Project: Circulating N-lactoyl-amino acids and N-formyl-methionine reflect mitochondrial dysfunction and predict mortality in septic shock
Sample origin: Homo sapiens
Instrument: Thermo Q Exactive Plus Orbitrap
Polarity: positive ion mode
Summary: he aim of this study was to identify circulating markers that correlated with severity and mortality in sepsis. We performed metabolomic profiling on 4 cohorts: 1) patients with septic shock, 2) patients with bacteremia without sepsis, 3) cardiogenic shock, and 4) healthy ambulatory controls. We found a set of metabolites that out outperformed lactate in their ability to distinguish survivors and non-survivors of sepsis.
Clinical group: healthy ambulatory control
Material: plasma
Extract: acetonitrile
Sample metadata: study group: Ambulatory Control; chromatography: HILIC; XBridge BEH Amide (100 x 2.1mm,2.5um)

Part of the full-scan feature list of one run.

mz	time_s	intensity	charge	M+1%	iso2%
88.076	86	2.6e6	-	-	-
111.092	86	2.4e6	-	-	-
163.133	87	2.9e7	1	9	-
415.169	87	1.2e7	1	24	-
180.159	87	3.5e6	-	-	-
585.271	87	1.6e6	-	-	-
198.128	88	2.9e6	1	15	-
816.590	88	1.4e6	1	52	-
834.600	89	2.6e7	1	49	-
794.605	89	1.8e7	1	52	23
832.584	89	1.1e7	1	56	-
766.574	89	9.3e6	1	50	-
792.590	89	7.7e6	1	49	-
818.605	89	4.8e6	1	54	-
820.620	89	3.1e6	1	55	-
830.569	89	2.7e6	1	55	-
790.575	89	2.3e6	1	56	-
820.584	89	1.9e6	1	51	-
822.635	89	1.8e6	1	49	18
149.117	89	1.4e6	-	-	-
92.731	89	1.2e6	-	-	-
806.570	90	9.1e7	1	50	-
810.600	90	7.8e7	1	48	18
808.584	90	6.9e7	1	46	-
768.589	90	8.4e6	1	50	-
89.617	90	5.3e6	-	-	-
90.065	90	4.2e6	-	-	-
89.841	90	3.3e6	-	-	-
796.584	90	3.3e6	1	58	-
804.553	90	3.1e6	1	50	-
156.138	90	1.6e6	1	10	-
89.952	90	1.5e6	-	-	-
782.570	91	1.9e8	1	50	-
780.554	91	2.9e7	1	50	-
86.950	91	1.2e7	-	-	-
87.062	91	5.8e6	1	6	-
87.398	91	2.8e6	-	-	-
86.726	91	1.6e6	-	-	-
87.509	91	1.4e6	-	-	-
778.538	91	1.3e6	1	53	-
756.554	93	1.5e7	1	46	-
742.574	93	3.8e6	1	46	-
84.507	93	3.4e6	1	5	-
373.158	93	3.1e6	1	21	-
87.174	93	3.1e6	-	-	-
768.553	93	2.4e6	1	52	-
754.538	93	2.3e6	1	52	-
87.286	93	1.5e6	-	-	-
84.619	93	1.5e6	-	-	-
84.282	93	1.4e6	-	-	-
770.567	93	1.3e6	1	47	-
758.570	94	2.1e8	1	47	-
786.600	94	7.2e7	1	47	18
772.584	94	4.3e6	1	47	-
744.553	94	3.3e6	1	45	-
760.584	95	9.9e7	1	41	11
732.554	95	1.2e7	1	44	29
730.538	95	5.3e6	1	42	-
744.589	95	3.4e6	1	46	-
706.538	95	3.1e6	1	34	9
746.605	95	2.3e6	1	40	11
746.568	95	2.3e6	1	55	18
774.598	95	1.8e6	1	44	-
344.243	96	3.4e6	-	-	-
758.627	96	1.4e6	1	55	-
703.574	97	2.0e7	1	42	-
701.559	97	1.8e7	1	45	-
167.086	97	1.7e7	1	15	1
403.361	97	1.4e7	1	26	-
426.358	97	1.3e7	1	28	-
256.170	97	1.1e7	-	-	-
729.590	97	7.0e6	1	46	-
675.543	97	6.7e6	-	-	-
424.342	97	5.4e6	-	-	-
398.326	97	4.6e6	1	27	-
401.153	97	4.4e6	1	24	-
811.666	97	4.3e6	1	50	-
184.073	97	2.4e6	1	7	-
673.527	97	2.2e6	-	-	-
396.311	97	2.0e6	1	22	-
114.091	97	1.6e6	-	-	-
757.621	97	1.5e6	-	-	-
727.575	97	1.4e6	-	-	-
381.367	98	2.2e7	1	21	2
372.311	98	3.1e6	1	22	-
370.295	99	1.6e7	1	22	2
480.345	99	3.7e6	1	26	-
360.090	99	1.9e6	-	-	-
524.371	101	1.1e8	1	29	5
568.339	101	9.9e6	1	32	-
546.356	101	7.7e6	1	32	-
570.356	101	2.2e6	1	33	-
522.356	102	1.0e8	1	28	-
544.339	102	4.1e7	1	30	-
510.355	102	7.3e6	1	29	5
368.279	102	6.9e6	1	24	-
344.279	102	6.3e6	1	23	3
542.323	102	5.2e6	1	35	-
356.279	102	2.1e6	1	29	-
496.340	103	2.7e8	1	27	5
520.340	103	9.7e7	1	29	-
526.293	103	4.9e6	1	33	-
518.323	103	4.1e6	1	26	-
991.672	103	3.0e6	1	51	13
508.376	103	2.7e6	1	25	-
494.324	104	8.7e6	1	27	-
342.264	104	6.1e6	1	18	-
502.293	104	5.7e6	1	28	-
482.324	104	4.9e6	1	27	5
480.309	104	2.2e6	1	27	-
482.360	104	2.1e6	1	28	-
554.393	104	1.5e6	1	33	-
478.293	107	3.7e6	1	27	-
468.308	108	5.9e6	1	24	4
701.559	108	3.7e6	1	41	-
454.293	108	2.4e6	1	23	-
403.361	109	3.2e6	1	28	4
675.543	109	1.4e6	-	-	-
100.076	110	1.1e7	1	6	-
360.090	110	1.3e6	1	19	-
398.326	110	1.2e6	1	27	-
381.367	111	5.9e6	1	22	3
192.159	111	4.0e6	1	9	-
370.295	113	4.8e6	-	-	-
278.212	114	5.0e7	1	18	2
387.137	114	1.9e6	1	22	4
272.164	114	1.3e6	1	16	-
359.142	115	6.9e6	1	21	4
195.123	117	1.6e6	1	9	-
388.254	119	7.2e6	1	17	3
344.228	119	6.5e6	1	15	2
432.280	119	5.6e6	1	21	-
476.306	119	5.3e6	1	23	-
300.202	119	3.5e6	1	12	1
239.149	119	2.0e6	1	12	-
283.175	119	1.3e6	1	15	-
185.128	123	2.1e6	1	10	4
564.359	127	3.6e6	1	27	6
608.385	127	2.4e6	1	30	6
425.083	132	2.6e6	1	25	9
546.355	132	2.3e6	1	30	-
240.159	133	8.6e6	1	13	1
524.371	134	2.2e7	1	29	-
544.339	134	1.0e7	1	32	-
153.066	134	6.1e6	1	9	1
522.356	135	2.2e7	-	-	-
510.355	139	1.8e6	-	-	-
496.340	140	9.6e7	1	27	5
520.340	140	3.0e7	1	29	-
316.248	140	1.0e7	1	18	2
314.232	140	6.5e6	1	18	4
542.323	140	2.4e6	1	28	-
328.248	140	1.4e6	-	-	-
294.206	140	1.3e6	1	21	-
116.071	140	1.3e6	1	7	-
494.324	141	3.8e6	1	26	-
468.308	141	2.7e6	1	25	-
526.292	141	1.6e6	1	30	-
518.322	143	5.4e6	1	27	-
502.293	143	2.3e6	1	27	-
482.324	143	2.0e6	1	31	6
478.293	143	1.6e6	1	26	-
264.196	149	9.2e7	1	17	1
246.185	149	3.5e6	1	16	2
345.127	154	4.9e6	1	19	4
121.072	156	2.4e6	1	3	-
172.040	157	1.5e6	1	5	5
250.180	164	2.8e6	1	16	1
310.201	169	4.3e6	1	17	2
291.236	170	1.5e7	1	16	1
288.217	170	8.3e6	1	16	1
171.149	175	6.7e6	1	10	-
280.191	182	1.5e7	1	17	1
294.206	184	8.3e6	1	19	2
250.180	186	6.6e7	1	16	1
159.028	186	7.9e6	1	5	-
232.170	186	4.3e6	1	15	1
175.002	186	1.5e6	1	6	7
137.046	190	4.1e7	1	5	-
247.144	190	1.6e7	1	15	1
286.201	190	1.5e7	1	16	2
188.071	190	2.0e6	1	13	-
250.105	191	9.9e6	1	10	-
113.035	191	5.6e6	-	-	-
332.243	191	2.5e6	-	-	-
136.048	192	3.5e6	1	8	64
114.062	193	4.0e6	-	-	-
114.025	193	1.4e6	-	-	-
228.122	194	2.5e6	-	-	-
249.107	194	1.4e6	-	-	-
114.066	195	8.2e8	1	0	-
227.125	195	1.1e8	1	9	-
115.070	195	3.6e7	1	2	-
115.063	195	9.4e6	1	4	-
100.076	195	2.0e6	1	7	-
266.175	197	2.3e6	1	13	-
114.062	200	5.3e6	1	4	-
236.164	200	4.3e6	1	15	-
218.154	200	1.7e6	1	15	-
114.072	201	3.6e6	-	-	-
166.072	201	2.4e6	1	7	-
260.186	206	6.6e6	1	13	1
247.092	206	1.7e6	1	10	-
115.050	206	1.3e6	1	4	-
257.150	207	3.3e6	1	13	1
271.093	207	1.8e6	1	12	-
116.107	209	1.6e6	1	7	-
280.191	212	9.7e6	1	16	1
266.175	212	1.7e6	1	17	-
181.053	214	4.3e6	1	6	5
432.202	214	3.8e6	1	26	4
416.191	214	1.6e6	1	20	4
340.047	219	2.8e6	-	-	-
280.191	220	8.3e6	1	18	1
338.050	220	3.6e6	-	-	-
336.053	220	1.8e6	-	-	-
243.134	221	1.6e7	1	12	1
280.154	221	1.5e6	1	15	-
265.118	222	8.8e7	1	15	1
130.050	222	1.0e7	1	6	-
709.073	222	2.4e6	1	11	-
84.044	222	2.3e6	1	5	-
248.092	222	2.1e6	1	12	-
446.054	222	2.1e6	-	-	-
129.066	222	1.4e6	1	6	-
247.108	222	1.3e6	1	13	-
147.076	222	1.3e6	-	-	-
713.067	223	6.0e6	1	10	81
304.212	223	5.1e6	1	17	2
711.070	223	5.0e6	1	11	-
717.061	223	2.7e6	1	8	42
240.102	223	1.9e6	1	17	-
444.057	223	1.8e6	-	-	-
448.051	223	1.3e6	-	-	-
550.138	225	1.7e6	1	26	5
567.164	225	1.5e6	1	29	5
169.061	226	1.6e6	1	8	-
130.061	227	2.6e6	1	4	3
255.227	228	4.4e7	1	12	1
121.028	228	3.1e6	1	8	-
196.061	228	1.2e6	1	10	-
146.027	231	7.3e6	1	5	4
246.170	232	3.8e6	1	13	1
162.055	232	3.5e6	1	10	-
122.081	233	1.6e6	1	4	-
118.086	233	1.4e6	-	-	-
118.123	240	2.8e6	1	7	-
86.096	242	1.6e6	-	-	-
138.055	243	1.9e8	1	8	-
196.108	243	1.8e7	1	10	-
160.037	243	3.2e6	1	7	-
249.061	243	3.1e6	1	12	-
94.065	243	1.3e6	1	6	-
205.097	245	4.9e7	1	11	-
188.071	245	3.2e7	1	12	-
159.092	245	1.3e6	1	9	-
227.079	246	8.6e6	1	12	-
243.053	246	5.7e6	1	11	8
175.071	246	3.6e6	1	7	5
166.086	247	2.2e8	1	10	-
120.081	247	9.6e7	1	9	-
103.054	247	6.7e6	1	8	-
364.225	247	4.4e6	2	32	-
386.238	247	2.9e6	2	36	-
149.060	247	2.0e6	1	12	-
118.065	247	1.9e6	1	10	13
131.049	247	1.8e6	-	-	-
710.416	247	1.6e6	1	37	-
408.251	247	1.3e6	2	40	-
235.173	248	4.0e7	1	11	1
622.364	248	8.6e6	1	28	6
192.105	248	5.4e6	1	8	5
209.092	248	4.8e6	1	10	-
666.390	248	4.2e6	1	31	7
175.079	248	3.2e6	1	11	6
210.050	248	2.3e6	1	9	-
231.074	248	2.2e6	1	11	-
342.212	248	1.8e6	2	31	-
578.338	249	1.0e7	1	28	6
232.154	250	1.6e7	1	11	1
490.286	250	1.5e7	1	22	5
534.312	250	1.4e7	1	25	5
220.064	250	1.5e6	1	10	-
242.046	250	1.3e6	-	-	-
446.259	252	1.2e7	1	21	4
402.233	254	1.2e7	1	18	3
132.102	255	1.8e8	1	0	-
86.096	255	5.6e7	1	0	-
133.105	255	1.2e7	1	2	-
358.207	255	8.2e6	1	14	2
87.100	255	3.3e6	1	2	-
176.066	255	1.6e6	1	8	-
314.181	256	6.3e6	1	13	2
370.207	256	3.9e6	1	17	-
297.154	256	1.5e6	1	15	-
319.136	256	1.4e6	1	11	-
115.087	257	1.5e6	1	6	-
577.185	259	1.7e7	1	30	5
261.095	259	1.4e7	1	10	1
277.068	259	2.5e6	1	10	7
253.128	260	5.9e6	1	10	2
267.059	260	5.7e6	1	10	1
270.155	260	5.7e6	1	11	-
275.110	260	2.2e6	1	10	5
276.181	261	3.6e6	1	14	-
202.119	261	1.9e6	1	8	-
242.100	262	5.3e6	1	10	-
220.118	262	3.6e6	1	9	-
209.102	263	4.2e6	1	8	-
231.084	263	2.6e6	1	8	-
246.108	263	1.4e6	1	10	-
84.081	265	2.5e6	-	-	-
122.081	265	1.2e6	1	5	-
132.102	266	1.1e8	1	0	-
86.096	266	5.4e7	1	0	-
133.105	266	8.0e6	1	2	-
87.100	266	3.1e6	1	3	-
176.066	266	1.4e6	-	-	-
130.086	267	6.8e7	1	0	1
84.081	267	1.0e7	1	5	1
131.090	267	4.4e6	1	8	10
148.097	268	6.9e6	1	7	-
172.097	268	1.3e6	1	9	-
244.079	271	4.7e6	1	9	1
175.058	271	2.4e6	1	5	-
146.081	271	1.8e6	-	-	-
104.107	272	1.5e8	1	0	-
139.050	272	3.6e6	1	7	-
168.063	272	2.7e6	1	6	-
150.058	273	3.0e7	1	6	5
221.158	273	2.4e7	1	11	1
218.139	273	1.1e7	1	11	1
133.032	273	8.0e6	1	5	4
158.118	273	4.6e6	1	9	-
246.095	274	1.4e6	-	-	-
254.139	276	2.4e6	1	14	-
156.042	278	2.4e6	1	6	6
118.086	279	5.9e8	1	0	-
235.165	279	5.2e7	1	11	1
119.090	279	3.4e7	1	2	1
257.147	279	2.6e7	1	11	1
261.181	279	2.4e7	1	13	-
140.068	279	1.8e7	1	5	-
221.186	279	9.2e6	1	11	-
283.163	279	5.3e6	1	13	-
287.196	279	3.1e6	1	11	-
247.202	279	3.0e6	1	12	-
273.121	279	1.6e6	-	-	-
144.102	280	1.1e8	1	0	-
145.105	280	8.6e6	1	3	-
166.084	280	2.2e6	1	8	-
176.139	283	1.0e7	1	7	-
202.155	283	3.2e6	1	10	-
178.086	284	1.7e6	1	9	-
104.107	286	1.3e8	1	5	-
182.081	286	7.1e7	1	9	1
165.055	286	1.3e7	1	10	1
136.076	286	1.2e7	1	9	-
411.049	286	5.3e6	1	11	2
123.044	286	4.2e6	1	7	-
179.005	286	2.8e6	1	6	-
119.049	286	2.2e6	1	8	-
147.044	286	1.8e6	1	11	-
204.063	286	1.4e6	1	9	-
148.097	288	2.3e6	-	-	-
72.081	289	2.9e6	-	-	-
158.067	289	1.7e6	-	-	-
138.055	290	4.2e7	1	8	-
203.053	290	1.0e7	1	7	-
180.049	290	4.8e6	1	5	1
119.016	290	2.3e6	1	5	-
122.081	290	1.2e6	1	5	-
563.169	291	2.4e7	1	28	5
148.097	291	1.6e7	1	6	1
72.081	292	3.2e7	1	5	-
160.097	293	7.8e6	1	7	-
148.004	293	3.2e6	-	-	-
158.067	293	2.8e6	1	4	-
243.101	293	1.8e6	1	8	-
212.103	293	1.4e6	-	-	-
126.022	295	4.4e7	1	2	1
254.139	295	2.2e6	1	13	-
259.094	296	2.1e6	1	13	-
171.076	296	2.1e6	1	6	-
275.068	296	1.9e6	1	12	8
207.142	298	9.0e7	1	10	1
204.123	299	5.5e8	1	10	1
104.071	299	1.6e7	1	5	-
226.105	299	6.1e6	1	11	-
407.239	299	5.0e6	-	-	-
205.121	299	1.5e6	-	-	-
608.312	299	1.4e6	1	31	-
229.155	301	1.7e7	1	11	-
117.074	301	1.7e7	-	-	-
70.065	301	5.6e6	-	-	-
160.034	301	1.9e6	-	-	-
138.053	302	8.9e6	1	4	-
130.086	302	8.3e6	1	6	-
169.986	302	3.0e6	-	-	-
137.071	302	2.5e6	1	9	-
